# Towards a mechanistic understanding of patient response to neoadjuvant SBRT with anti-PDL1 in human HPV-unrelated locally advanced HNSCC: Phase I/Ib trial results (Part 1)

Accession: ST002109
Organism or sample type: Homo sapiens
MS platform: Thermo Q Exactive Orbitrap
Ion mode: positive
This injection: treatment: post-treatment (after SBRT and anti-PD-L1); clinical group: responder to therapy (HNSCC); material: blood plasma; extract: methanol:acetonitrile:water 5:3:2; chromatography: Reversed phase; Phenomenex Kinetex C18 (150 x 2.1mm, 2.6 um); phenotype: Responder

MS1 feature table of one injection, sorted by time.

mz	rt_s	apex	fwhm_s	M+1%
241.074	223	1.8e4	4	-
199.988	223	1.7e4	2	-
168.096	223	1.6e4	2	-
205.096	223	1.6e4	3	-
221.139	223	1.6e4	3	-
202.072	224	3.5e4	30	-
138.906	224	1.8e4	3	-
137.107	224	1.8e4	5	-
117.103	224	1.5e4	3	-
142.123	224	1.2e4	3	-
338.341	226	3.7e4	25	-
82.946	226	7.1e4	8	-
80.949	226	1.9e5	8	-
804.550	226	1.6e5	3	46
796.582	226	5.1e4	3	-
121.975	226	2.5e4	6	-
226.951	227	2.2e5	2	-
158.964	227	1.5e5	2	-
216.923	227	1.2e5	1	-
132.003	227	6.3e4	2	-
96.922	227	4.8e4	2	-
828.551	227	3.6e4	3	-
850.553	227	3.5e4	2	49
723.541	227	2.8e4	2	-
88.068	227	2.1e4	2	-
88.113	227	1.3e5	1	-
173.067	227	1.0e5	1	-
146.117	227	1.0e5	2	-
113.518	227	5.5e4	1	-
75.101	227	4.9e4	2	-
100.113	227	4.4e4	2	-
118.123	227	4.1e4	2	-
217.104	227	3.4e4	6	-
830.566	227	3.0e4	4	-
410.761	228	2.6e5	4	48
130.159	228	2.3e5	1	-
103.956	228	2.3e5	1	-
123.046	228	1.5e5	3	-
185.023	228	1.3e5	2	-
192.062	228	1.3e5	2	-
225.138	228	1.2e5	1	-
105.954	228	9.8e4	1	-
198.010	228	9.4e4	11	-
227.154	228	9.1e4	1	-
122.097	228	9.0e4	1	-
153.033	228	8.5e4	2	-
143.060	228	7.5e4	2	-
115.060	228	7.0e4	1	-
82.015	228	6.9e4	3	-
150.128	228	6.7e4	2	-
127.050	228	4.9e4	1	-
141.051	228	4.7e4	3	-
402.773	228	4.2e4	1	-
194.154	228	3.9e4	1	-
834.598	228	3.6e4	1	-
768.552	228	3.0e4	3	-
745.556	228	2.9e4	1	-
212.201	228	2.6e4	1	-
111.541	228	2.2e5	7	-
398.761	228	1.2e5	4	53
102.533	228	2.8e5	3	-
280.149	228	2.5e5	4	-
237.020	228	2.5e5	6	-
224.988	228	2.5e5	8	-
124.544	228	2.5e5	3	-
354.932	228	2.2e5	2	-
412.777	228	2.2e5	2	46
124.957	228	2.1e5	9	-
288.160	228	2.0e5	5	-
182.962	228	1.9e5	12	-
756.553	228	1.9e5	5	48
82.023	228	1.9e5	2	-
125.038	228	1.6e5	2	-
108.523	228	1.6e5	3	-
221.994	228	1.5e5	8	-
115.557	228	1.5e5	2	-
103.032	228	1.3e5	5	-
191.014	228	1.2e5	5	-
108.525	228	1.2e5	4	-
271.658	228	1.1e5	4	-
193.504	228	1.1e5	4	-
74.531	228	1.0e5	2	-
207.501	228	9.3e4	6	-
115.059	228	9.1e4	2	-
293.179	228	8.4e4	2	-
182.033	228	8.2e4	3	-
202.509	228	7.8e4	7	-
123.545	228	7.8e4	2	-
800.615	228	7.2e4	6	-
391.779	228	7.1e4	2	-
156.077	228	6.4e4	2	-
95.546	228	6.0e4	3	-
226.216	228	5.1e4	1	-
125.964	228	5.0e4	1	-
732.553	229	2.2e5	5	44
781.555	229	9.4e4	5	-
810.594	229	8.2e4	6	-
812.668	229	8.0e4	5	-
744.553	229	5.9e4	3	-
730.538	229	5.6e4	1	-
729.589	229	8.6e4	5	-
811.668	229	8.5e4	5	-
813.682	229	1.4e5	3	46
70.013	229	8.0e4	3	-
480.309	229	7.7e4	7	-
119.014	230	1.6e5	14	-
302.176	230	1.3e5	5	-
137.037	230	1.2e5	6	-
131.021	230	9.8e4	4	-
336.278	230	7.1e4	3	-
142.967	230	5.3e4	15	-
301.168	230	2.8e5	4	27
180.044	230	2.7e5	7	-
343.286	230	2.7e5	4	46
775.603	230	2.2e5	6	48
150.996	230	2.2e5	14	-
542.321	230	2.1e5	5	25
196.017	230	2.1e5	5	-
287.633	230	1.9e5	4	-
130.533	230	1.8e5	3	-
780.551	230	1.7e5	6	-
205.017	230	1.5e5	4	-
203.066	230	1.4e5	7	-
181.014	230	1.4e5	6	-
111.522	230	1.3e5	3	-
570.355	230	1.3e5	4	-
184.985	230	1.2e5	8	-
518.323	230	1.1e5	6	-
785.652	230	1.1e5	3	-
87.510	230	1.1e5	4	-
166.004	230	9.9e4	7	-
132.035	230	9.3e4	6	-
211.513	230	9.3e4	4	-
113.017	230	9.0e4	7	-
125.000	230	8.7e4	4	-
185.056	230	8.5e4	4	-
207.017	230	8.2e4	6	-
150.988	230	7.6e4	7	-
129.525	230	7.6e4	4	-
193.999	230	6.6e4	7	-
759.635	230	6.2e4	5	-
736.574	230	5.7e4	6	-
183.010	230	5.6e4	6	-
508.376	230	5.5e4	7	-
502.292	230	5.3e4	5	-
809.587	230	2.3e5	5	-
156.991	230	2.2e5	10	-
675.543	230	2.2e5	5	43
288.641	230	2.0e5	4	-
342.278	230	2.0e5	4	48
192.022	230	1.5e5	5	-
90.508	230	1.4e5	8	-
510.355	230	1.3e5	6	-
689.559	230	1.3e5	5	51
281.157	230	1.2e5	3	-
380.256	230	1.1e5	6	-
483.327	230	9.3e4	4	-
152.995	230	9.2e4	6	-
133.993	230	9.1e4	6	-
329.270	230	8.3e4	5	-
108.962	230	8.1e4	6	-
138.995	230	7.4e4	5	-
352.224	230	7.2e4	2	-
240.232	230	7.0e4	4	-
141.951	230	5.9e4	7	-
146.118	230	5.1e4	3	-
867.355	231	9.4e4	4	-
766.574	231	7.7e4	6	-
110.519	231	7.4e4	4	-
141.959	231	5.9e4	7	-
790.559	231	5.3e4	2	-
98.513	231	2.6e5	8	-
168.999	231	1.8e5	15	-
213.983	231	1.7e5	5	-
82.066	231	1.2e5	14	-
82.639	231	8.5e4	5	-
193.006	231	4.8e4	3	-
169.997	231	4.4e4	10	-
125.530	232	2.0e5	6	-
568.339	232	1.3e5	6	-
141.983	232	1.2e5	7	-
91.505	232	6.5e4	5	-
181.978	232	5.7e4	8	-
158.986	232	9.7e4	11	-
155.993	232	5.7e4	3	-
115.964	232	4.4e4	2	-
548.370	232	3.5e4	2	-
383.965	232	3.3e4	3	-
172.956	232	1.6e5	7	-
656.225	232	1.3e5	11	56
377.045	232	6.0e4	8	-
376.045	232	5.7e4	8	-
120.085	232	5.6e4	8	-
293.179	232	5.2e4	2	-
127.972	232	3.7e4	2	-
80.050	233	2.0e5	18	-
371.326	233	1.1e5	6	-
82.015	233	6.2e4	12	-
153.033	233	4.7e4	9	-
569.343	233	4.5e4	4	-
